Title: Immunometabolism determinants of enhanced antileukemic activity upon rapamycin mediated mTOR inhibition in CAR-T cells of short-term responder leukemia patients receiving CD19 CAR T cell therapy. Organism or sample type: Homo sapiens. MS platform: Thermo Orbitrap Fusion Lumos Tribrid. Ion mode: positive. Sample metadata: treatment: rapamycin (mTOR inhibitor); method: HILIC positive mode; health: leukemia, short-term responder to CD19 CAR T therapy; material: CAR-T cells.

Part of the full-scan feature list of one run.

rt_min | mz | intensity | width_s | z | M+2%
1.20 | 90.067 | 5.2e5 | 2 | - | -
1.21 | 800.615 | 1.5e6 | 3 | - | -
1.21 | 780.589 | 1.5e6 | 3 | 1 | -
1.21 | 730.538 | 1.3e6 | 3 | 1 | -
1.21 | 774.542 | 1.1e6 | 3 | 1 | -
1.21 | 690.543 | 1.1e6 | 4 | 1 | -
1.21 | 87.400 | 8.6e5 | 3 | - | -
1.21 | 298.347 | 7.0e5 | 4 | - | -
1.21 | 364.261 | 6.6e5 | 3 | - | -
1.21 | 108.081 | 6.5e5 | 4 | - | -
1.21 | 81.619 | 5.8e5 | 4 | - | -
1.21 | 81.396 | 5.0e5 | 3 | - | -
1.21 | 87.625 | 4.6e5 | 3 | - | -
1.22 | 368.425 | 1.6e6 | 4 | 1 | -
1.22 | 704.523 | 1.0e6 | 3 | - | -
1.22 | 790.537 | 1.0e6 | 2 | - | -
1.22 | 627.534 | 1.0e6 | 3 | - | -
1.22 | 605.551 | 9.9e5 | 3 | - | -
1.22 | 756.552 | 9.6e5 | 3 | 1 | -
1.22 | 740.523 | 9.1e5 | 4 | - | -
1.22 | 704.558 | 9.0e5 | 3 | - | -
1.22 | 603.535 | 7.8e5 | 3 | - | -
1.22 | 728.557 | 7.3e5 | 3 | - | -
1.22 | 742.537 | 7.1e5 | 4 | - | -
1.22 | 716.522 | 6.3e5 | 3 | - | -
1.22 | 577.366 | 5.9e5 | 3 | - | -
1.22 | 81.395 | 4.6e5 | 3 | - | -
1.22 | 360.363 | 9.1e5 | 5 | - | -
1.22 | 489.314 | 5.7e5 | 2 | - | -
1.24 | 818.639 | 7.5e5 | 4 | 1 | -
1.24 | 792.624 | 3.2e5 | 3 | - | -
1.25 | 312.363 | 1.3e6 | 5 | 1 | -
1.25 | 242.284 | 8.1e5 | 4 | - | -
1.25 | 356.352 | 7.6e5 | 4 | - | -
1.25 | 97.076 | 6.1e5 | 38 | - | -
1.25 | 423.275 | 3.4e5 | 4 | - | -
1.25 | 445.288 | 2.4e5 | 7 | - | -
1.26 | 124.087 | 1.4e6 | 4 | - | -
1.26 | 136.062 | 1.2e6 | 3 | - | -
1.26 | 304.300 | 1.0e6 | 4 | - | -
